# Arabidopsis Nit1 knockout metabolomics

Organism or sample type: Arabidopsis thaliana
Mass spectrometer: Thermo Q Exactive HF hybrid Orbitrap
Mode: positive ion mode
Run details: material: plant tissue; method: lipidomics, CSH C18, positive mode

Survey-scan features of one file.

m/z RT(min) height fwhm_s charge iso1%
664.6250 6.88 1.9e6 4 1 47
842.6650 6.88 1.5e6 3 1 50
894.6197 6.88 1.1e6 5 1 56
922.2919 6.88 5.0e5 3 1 87
976.7384 6.88 3.9e5 5 1 67
686.6074 6.88 1.4e6 4 1 49
424.7942 6.88 1.0e6 7 2 51
638.6088 6.89 9.5e5 4 1 54
660.5913 6.90 6.2e5 3 1 48
848.5812 6.91 6.8e5 5 1 48
666.6041 6.91 3.8e5 3 - -
645.5351 6.91 3.7e5 3 - -
437.3464 6.91 3.5e5 27 - -
857.6283 6.92 1.7e6 3 1 58
852.6734 6.92 1.2e6 4 1 59
850.6756 6.93 1.1e6 4 1 53
828.6938 6.93 9.1e5 4 1 47
682.6359 6.93 6.1e5 4 1 54
704.6173 6.93 4.4e5 4 1 60
870.5624 6.94 1.8e6 8 - -
805.6113 6.94 3.3e5 4 - -
163.1331 6.95 1.6e6 4 - -
214.1459 6.95 3.3e5 14 - -
869.5592 6.96 3.0e6 7 - -
887.5696 6.96 1.8e6 4 1 69
226.9516 6.96 5.5e5 13 - -
909.5531 6.96 5.3e5 4 1 76
891.5405 6.96 4.6e5 5 1 67
923.5307 6.96 4.0e5 4 1 53
279.1415 6.96 3.3e5 42 - -
214.0804 6.97 1.5e6 28 - -
411.7863 6.97 1.3e6 4 2 50
216.9231 6.97 4.6e5 9 - -
317.1153 6.97 4.2e5 26 - -
901.5489 6.98 1.4e6 4 1 62
822.5660 6.98 7.4e5 9 1 58
132.1385 6.98 4.2e5 60 - -
701.4876 6.98 3.3e5 2 - -
666.6053 6.98 8.0e5 4 1 47
659.5027 6.98 5.8e5 4 1 38
669.5441 7.01 3.9e5 4 1 43
156.1134 7.02 1.0e6 61 - -
870.6003 7.03 9.3e5 4 - -
648.5367 7.03 7.2e5 3 1 47
848.6160 7.04 3.4e6 4 1 51
906.7016 7.04 7.8e5 4 1 57
494.5304 7.04 5.8e5 3 1 36
664.5887 7.04 5.1e5 5 - -
884.7201 7.04 4.4e5 3 1 47
693.5649 7.04 4.2e5 3 1 44
532.4404 7.04 3.6e5 9 - -
769.4877 7.04 6.1e5 6 1 34
888.5719 7.06 5.5e5 4 - -
191.0707 7.06 6.1e5 5 - -
822.6004 7.07 3.6e6 4 1 49
880.6861 7.07 2.4e6 3 1 55
858.7048 7.07 1.4e6 4 1 52
868.6812 7.07 1.2e6 4 1 58
844.5821 7.07 1.1e6 5 1 46
806.5347 7.07 7.4e5 5 1 51
1057.7323 7.07 4.4e5 3 1 67
1049.7125 7.07 4.1e5 3 - -
426.3038 7.09 4.0e5 5 2 34
1024.7600 7.09 1.0e6 4 1 82
1029.7153 7.09 6.0e5 4 1 67
573.4887 7.09 4.1e5 3 1 46
784.6613 7.10 2.6e6 4 1 59
799.6453 7.10 6.5e5 5 - -
750.6273 7.10 3.6e5 6 - -
575.5046 7.10 3.5e5 4 1 56
323.1971 7.11 3.3e5 28 - -
214.1022 7.11 1.3e6 24 - -
412.2884 7.11 3.4e5 4 2 26
789.6164 7.12 1.5e6 4 1 56
746.6104 7.12 7.1e5 4 - -
798.6409 7.13 9.9e5 6 - -
803.5975 7.13 8.6e5 4 1 63
434.8257 7.13 3.3e5 3 - -
413.2669 7.14 1.9e6 27 1 29
302.1450 7.14 1.4e6 28 - -
411.7864 7.14 7.0e5 4 - -
247.1670 7.14 5.6e5 59 - -
279.1456 7.14 3.5e5 42 - -
216.9231 7.15 5.4e5 7 - -
226.9517 7.17 5.8e5 8 - -
130.1615 7.17 3.5e5 6 - -
845.6284 7.18 2.5e6 3 1 52
818.2271 7.18 4.0e5 3 1 70
664.5889 7.18 3.4e5 3 1 46
470.4366 7.19 1.5e6 3 1 29
688.6231 7.19 6.3e5 3 1 49
730.6342 7.19 3.5e5 2 1 56
787.6012 7.20 3.9e6 3 1 54
840.6731 7.20 3.8e6 3 1 58
666.6404 7.20 1.5e6 3 1 48
425.8021 7.20 9.6e5 4 1 9
448.8411 7.20 9.2e5 3 2 54
810.6777 7.20 9.0e5 3 1 65
896.6743 7.20 5.4e5 3 1 66
214.1057 7.20 5.4e5 20 - -
383.3683 7.20 4.6e5 3 1 28
708.6516 7.21 8.9e5 4 1 50
704.6179 7.21 6.1e5 4 - -
640.6246 7.21 6.0e5 4 1 56
678.6414 7.21 3.7e5 3 - -
852.6491 7.21 1.1e6 3 1 55
765.6169 7.21 9.1e5 3 1 62
705.6215 7.21 4.9e5 3 - -
214.1481 7.21 4.2e5 6 - -
864.5350 7.22 8.0e5 3 - -
410.7787 7.22 4.0e5 3 - -
910.5313 7.23 4.6e5 3 - -
895.5623 7.23 2.6e6 8 - -
872.0559 7.23 7.9e5 5 - -
812.5586 7.24 1.1e6 5 - -
871.4184 7.24 1.1e6 5 - -
878.6705 7.24 7.0e5 5 - -
218.6423 7.24 3.3e5 5 - -
870.5648 7.25 1.0e6 6 - -
876.5892 7.25 1.0e6 5 - -
593.2767 7.25 8.0e5 6 1 29
872.1200 7.25 3.4e5 3 - -
840.9573 7.27 1.4e6 2 - -
903.8962 7.27 1.3e6 2 - -
856.5502 7.27 1.2e6 6 1 63
904.9481 7.27 9.4e5 4 - -
841.9081 7.27 7.8e5 2 - -
873.0492 7.27 6.8e5 4 - -
813.5652 7.27 4.3e5 6 - -
864.5541 7.28 7.9e5 3 - -
879.7004 7.28 4.6e5 4 - -
873.6595 7.29 1.3e6 5 - -
872.7338 7.29 1.2e6 6 - -
894.6573 7.29 5.2e5 2 - -
896.5632 7.29 4.9e5 8 - -
978.7527 7.29 7.5e5 3 1 69
828.6919 7.30 2.2e6 3 1 38
425.8020 7.30 9.1e5 6 2 58
704.6167 7.30 7.2e5 3 - -
909.5277 7.30 7.0e5 4 - -
850.5984 7.30 6.6e5 6 - -
868.6463 7.30 4.3e5 3 - -
163.1331 7.31 2.0e6 38 - -
951.5150 7.31 4.0e5 3 - -
212.0746 7.33 3.4e5 7 - -
131.1626 7.34 1.9e6 12 - -
413.2668 7.34 1.7e6 6 1 29
840.6467 7.34 8.6e5 3 1 61
209.0811 7.34 6.0e5 4 - -
302.1450 7.34 1.4e6 7 1 6
898.7357 7.34 1.4e6 6 1 72
226.9516 7.34 4.0e5 3 - -
787.6014 7.35 3.1e6 5 1 59
920.7181 7.35 7.9e5 4 1 82
229.1226 7.35 3.4e5 3 - -
721.5972 7.36 1.1e6 4 1 38
901.5473 7.36 8.0e5 6 - -
214.0743 7.36 5.9e5 6 - -
141.0006 7.37 4.0e6 35 1 8
214.1022 7.37 1.1e6 6 - -
159.0306 7.37 7.6e5 11 - -
409.3835 7.39 1.0e6 4 1 41
810.6782 7.39 8.6e5 5 1 63
902.5512 7.39 6.3e5 5 - -
595.6506 7.39 4.9e5 3 - -
962.6889 7.39 3.4e5 3 1 61
859.6439 7.39 4.1e6 3 1 58
814.6332 7.39 9.3e5 4 1 58
765.6181 7.39 7.8e5 3 1 56
694.6149 7.39 7.7e5 3 1 45
209.0811 7.39 7.2e5 2 - -
395.3678 7.39 4.4e5 3 - -
997.3105 7.39 4.3e5 2 1 76
996.3113 7.39 4.1e5 3 - -
608.5417 7.39 3.8e5 2 - -
423.2747 7.39 3.8e5 2 - -
857.6985 7.40 9.3e5 4 - -
884.2532 7.40 5.0e5 3 - -
208.5626 7.41 3.9e5 2 - -
819.6292 7.41 3.7e5 3 1 43
814.6724 7.41 1.7e6 4 1 78
397.3834 7.42 2.5e6 4 1 30
208.0568 7.42 1.0e6 4 - -
859.2529 7.42 9.7e5 5 1 85
208.3069 7.42 9.0e5 4 2 36
208.5564 7.42 7.2e5 4 - -
208.0630 7.42 7.1e5 4 - -
883.2513 7.42 6.7e5 4 - -
833.3355 7.42 6.2e5 3 - -
208.3131 7.42 5.4e5 4 2 30
885.2532 7.42 5.1e5 4 1 44
840.9567 7.42 3.8e5 3 - -
894.0282 7.43 6.5e5 4 1 89
218.1404 7.44 3.6e6 4 - -
218.1472 7.44 2.3e6 4 - -
593.2768 7.44 7.9e5 3 - -
870.5670 7.44 5.8e5 4 - -
857.5534 7.44 5.1e5 2 - -
217.8965 7.45 4.0e6 4 2 18
808.5496 7.45 3.1e6 4 1 39
597.5457 7.45 3.0e6 3 1 43
313.2740 7.45 2.4e6 3 1 26
341.3054 7.45 2.3e6 3 1 13
642.6051 7.45 2.2e6 3 1 41
613.5719 7.45 2.0e6 2 - -
909.5284 7.45 1.3e6 4 1 57
630.5986 7.45 8.4e5 4 1 35
840.9837 7.45 7.5e5 2 - -
635.5020 7.45 7.2e5 2 - -
903.8670 7.45 6.8e5 2 - -
687.5164 7.45 5.5e5 4 - -
674.6102 7.45 5.3e5 2 - -
856.5502 7.45 4.7e5 4 - -
153.6405 7.45 4.4e5 3 - -
657.5817 7.45 4.3e5 2 - -
233.1126 7.45 6.9e5 55 - -
304.2088 7.45 6.5e5 4 - -
1000.7586 7.46 1.5e6 4 1 51
786.6691 7.46 6.5e5 3 - -
214.1008 7.47 1.1e6 8 - -
404.7786 7.47 4.7e5 4 - -
716.6412 7.48 3.5e6 4 1 57
1026.7756 7.48 2.6e6 3 1 67
870.6968 7.48 2.3e6 3 - -
575.5049 7.48 1.3e6 3 1 53
681.6036 7.48 1.1e6 3 1 52
789.6150 7.48 1.1e6 4 1 53
573.4886 7.48 1.1e6 3 1 40
325.2210 7.48 8.0e5 15 - -
810.6780 7.48 7.0e5 3 - -
951.5156 7.48 4.7e5 5 - -
532.4402 7.48 4.4e5 3 - -
677.4872 7.48 3.9e5 3 - -
1005.7143 7.48 3.9e5 3 - -
519.4782 7.50 2.0e6 4 1 36
640.5886 7.50 1.2e6 4 1 42
645.5441 7.50 8.5e5 4 1 49
1031.7312 7.50 6.0e5 3 1 74
828.6487 7.50 4.2e5 4 1 55
811.6812 7.50 4.2e5 4 - -
323.1972 7.50 3.7e5 13 - -
541.4599 7.51 3.9e5 4 1 36
214.0314 7.51 3.9e5 4 - -
130.1617 7.52 3.6e5 17 - -
692.6568 7.53 7.7e5 4 1 51
714.6388 7.53 5.5e5 3 1 50
620.5774 7.53 1.6e6 4 1 51
647.4604 7.53 1.5e6 4 1 41
214.0709 7.54 4.4e5 12 - -
411.7867 7.54 3.3e5 4 2 40
214.1022 7.55 1.3e6 14 - -
666.6409 7.56 4.1e6 4 1 48
680.5993 7.56 1.2e6 4 - -
688.6231 7.57 2.9e6 4 1 46
744.5941 7.57 5.7e5 3 1 64
878.7073 7.58 1.1e6 3 1 42
856.7259 7.58 5.7e5 3 1 77
684.6512 7.60 3.5e5 4 - -
413.2669 7.61 2.2e6 11 1 27
216.9231 7.61 5.6e5 9 - -
706.6339 7.61 3.4e5 4 - -
226.9517 7.61 6.1e5 10 - -
785.5865 7.61 4.9e5 4 1 54
842.6889 7.64 3.5e6 3 1 58
854.6647 7.64 3.0e6 2 1 60
721.5967 7.64 1.5e6 2 1 43
436.3428 7.64 1.0e6 13 1 27
876.6474 7.64 1.0e6 3 1 56
780.6307 7.64 1.0e6 7 1 61
671.5599 7.64 9.2e5 2 1 43
425.3787 7.64 8.9e5 3 1 29
350.2548 7.64 7.9e5 202 - -
908.7357 7.64 7.8e5 2 1 64
191.0707 7.64 7.7e5 4 - -
666.6048 7.64 7.4e5 4 1 51
670.6146 7.64 6.7e5 4 1 59
587.5046 7.64 6.5e5 3 1 31
383.3679 7.64 6.4e5 4 1 24
675.5703 7.64 6.0e5 2 1 56
393.2916 7.64 5.0e5 12 - -
826.5968 7.64 4.4e5 6 1 42
898.6284 7.64 4.3e5 3 - -
352.2491 7.64 4.2e5 16 - -
317.1153 7.64 4.1e5 10 - -
822.6241 7.64 4.1e5 3 1 58
371.2411 7.64 4.1e5 8 - -
414.3041 7.64 3.5e5 2 2 38
716.6419 7.65 6.4e5 4 1 54
653.5883 7.65 6.3e5 3 1 51
635.5775 7.65 6.0e5 3 1 38
407.3680 7.65 4.6e5 4 - -
663.4554 7.65 3.5e5 7 - -
194.1214 7.66 3.5e5 11 - -
899.6062 7.67 6.3e5 4 1 58
392.7787 7.68 3.4e5 3 - -
151.0757 7.69 1.5e6 3 1 7
413.8020 7.69 6.8e5 6 - -
772.2745 7.69 6.6e5 3 - -
558.5258 7.69 6.5e5 3 1 51
192.4141 7.69 5.1e5 3 - -
279.1456 7.69 3.7e5 17 - -
130.1615 7.69 3.4e5 7 - -
751.6401 7.69 3.5e6 4 1 57
236.1680 7.69 1.9e6 67 1 12
872.6191 7.69 9.8e5 5 1 56
522.5616 7.69 9.5e5 3 1 42
192.1632 7.69 8.4e5 3 2 13
766.6527 7.69 8.4e5 4 1 52
773.2769 7.69 5.7e5 4 1 68
192.1688 7.69 5.5e5 3 - -
795.6773 7.69 4.2e5 3 - -
785.5539 7.70 6.1e5 4 - -
479.3936 7.70 4.6e5 10 - -
749.6234 7.70 3.6e5 12 - -
886.7364 7.71 1.4e6 3 1 56
908.7180 7.71 1.3e6 3 1 72
789.5955 7.71 1.2e6 4 1 47
772.6145 7.71 4.2e5 6 - -
892.2453 7.72 7.4e5 3 1 81
769.4890 7.72 5.2e5 8 - -
750.6306 7.72 3.8e5 7 - -
546.5259 7.72 3.7e5 4 1 44
532.4404 7.72 3.6e5 21 - -
409.3837 7.72 1.5e6 3 1 34
630.5988 7.72 9.2e5 3 1 40
882.0297 7.72 4.6e5 5 2 133
613.5719 7.73 1.5e6 3 1 50
448.8415 7.73 5.6e5 3 2 43
214.0316 7.74 4.0e5 13 - -
142.0042 7.74 3.6e5 16 - -
653.5645 7.74 1.0e6 5 1 41
214.0804 7.76 1.7e6 50 - -
413.2669 7.77 2.8e6 7 1 28
633.5444 7.77 2.4e6 3 1 43
628.5888 7.77 8.9e5 4 1 49
646.5936 7.77 8.7e5 3 1 37
209.0812 7.77 8.5e5 5 - -
593.5513 7.77 7.4e5 4 1 47
216.9231 7.77 4.9e5 8 - -
167.0342 7.77 3.9e5 9 - -
214.0697 7.78 4.2e5 4 - -
784.5502 7.79 2.0e6 6 1 48
226.9517 7.79 6.9e5 7 - -
279.1776 7.79 3.6e5 26 - -
722.6466 7.79 5.6e5 3 1 54
392.7786 7.79 3.7e5 4 2 44
727.6012 7.79 3.4e5 3 1 57
821.6281 7.79 3.3e5 3 - -
130.1615 7.81 3.5e5 8 - -
835.6439 7.82 3.8e6 3 1 54
830.6885 7.82 2.1e6 4 1 50
395.3678 7.82 5.8e5 5 - -
618.6192 7.82 3.9e5 4 1 45
214.1019 7.83 1.3e6 11 - -
135.0840 7.84 3.6e5 6 - -
787.6009 7.85 3.6e5 3 1 74
397.3835 7.85 2.9e6 4 1 32
782.6461 7.85 1.2e6 4 1 58
575.5044 7.85 8.9e5 4 1 38
1037.7955 7.85 4.3e5 2 1 57
425.2903 7.85 3.7e5 3 - -
1032.8409 7.85 3.6e5 7 1 92
536.4387 7.85 3.5e5 3 1 48
668.6564 7.86 3.4e6 4 1 48
690.6388 7.86 1.0e6 4 1 54
1002.7751 7.87 1.0e6 3 1 61
854.6653 7.87 7.2e5 4 1 62
1007.7305 7.87 4.6e5 5 1 63
710.6669 7.87 1.4e6 6 1 52
680.6565 7.88 5.5e5 3 1 42
214.1091 7.89 3.8e5 9 - -
595.4731 7.90 7.2e5 4 1 43
597.4888 7.90 6.7e5 4 1 50
846.6970 7.90 3.6e5 2 - -
784.6615 7.91 6.9e5 4 1 58
747.6081 7.91 5.9e5 5 1 59
878.7067 7.91 3.7e5 3 - -
131.1631 7.92 1.8e6 3 - -
732.6485 7.92 6.2e5 6 1 53
933.2726 7.92 1.6e6 4 1 84
907.3452 7.92 1.3e6 3 1 81
907.3667 7.92 1.2e6 4 1 92
227.0679 7.92 8.8e5 4 2 22
891.2389 7.92 6.1e5 4 - -
132.1385 7.92 5.0e5 40 - -
977.3395 7.92 4.8e5 3 1 78
226.5610 7.93 1.8e6 4 1 11
957.2728 7.93 1.7e6 4 1 88
226.8110 7.93 1.6e6 4 2 47
227.0606 7.93 1.4e6 4 2 24
226.5683 7.93 1.2e6 4 - -
226.8183 7.93 1.0e6 4 - -
907.1549 7.93 9.7e5 4 1 81
892.2413 7.93 6.0e5 3 1 89
789.6174 7.93 5.5e5 4 1 51
227.3177 7.93 5.3e5 4 - -
907.3974 7.93 4.9e5 3 1 80
129.1025 7.93 4.7e5 31 - -
976.3380 7.93 3.7e5 4 - -
214.0350 7.95 3.8e5 14 - -
